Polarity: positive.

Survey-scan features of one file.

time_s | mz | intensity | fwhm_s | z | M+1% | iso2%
229 | 204.173 | 5.5e3 | 2 | - | - | -
229 | 653.531 | 5.3e3 | 3 | - | - | -
229 | 843.845 | 7.2e3 | 3 | 1 | 85 | -
230 | 844.250 | 2.2e4 | 2 | - | - | -
230 | 844.052 | 1.8e4 | 2 | - | - | -
230 | 844.451 | 1.8e4 | 2 | - | - | -
230 | 843.855 | 7.6e3 | 3 | 1 | 80 | -
230 | 851.844 | 5.2e3 | 3 | - | - | -
230 | 732.552 | 4.8e3 | 24 | - | - | -
230 | 852.049 | 4.4e3 | 2 | - | - | -
230 | 780.547 | 4.4e3 | 13 | - | - | -
230 | 710.034 | 4.3e3 | 2 | - | - | -
230 | 709.874 | 3.8e3 | 2 | 3 | 78 | -
230 | 272.936 | 7.7e3 | 3 | - | - | -
230 | 398.761 | 4.7e3 | 25 | - | - | -
230 | 315.177 | 4.5e3 | 3 | - | - | -
230 | 759.570 | 5.4e3 | 22 | - | - | -
230 | 218.151 | 5.2e3 | 25 | - | - | -
231 | 866.866 | 8.9e3 | 3 | - | - | -
231 | 754.522 | 4.0e3 | 3 | - | - | -
232 | 867.071 | 8.8e3 | 2 | - | - | -
232 | 867.261 | 5.3e3 | 2 | - | - | -
232 | 758.567 | 1.3e4 | 23 | - | - | -
232 | 866.669 | 7.4e3 | 2 | - | - | -
232 | 177.955 | 5.5e3 | 3 | - | - | -
232 | 353.234 | 5.2e3 | 3 | - | - | -
232 | 393.224 | 4.9e3 | 3 | - | - | -
232 | 866.467 | 4.2e3 | 2 | - | - | -
233 | 255.945 | 1.1e4 | 3 | - | - | -
233 | 786.599 | 8.8e3 | 12 | - | - | -
233 | 833.777 | 5.7e3 | 2 | 3 | 79 | -
233 | 833.947 | 5.1e3 | 2 | - | - | -
233 | 185.113 | 4.8e3 | 4 | - | - | -
233 | 714.809 | 5.8e3 | 3 | - | - | -
233 | 714.950 | 5.6e3 | 3 | - | - | -
233 | 715.387 | 5.6e3 | 2 | - | - | -
234 | 231.907 | 6.5e3 | 8 | - | - | -
234 | 783.569 | 4.9e3 | 7 | - | - | -
234 | 784.578 | 6.3e3 | 23 | - | - | -
235 | 407.139 | 1.4e4 | 2 | - | - | -
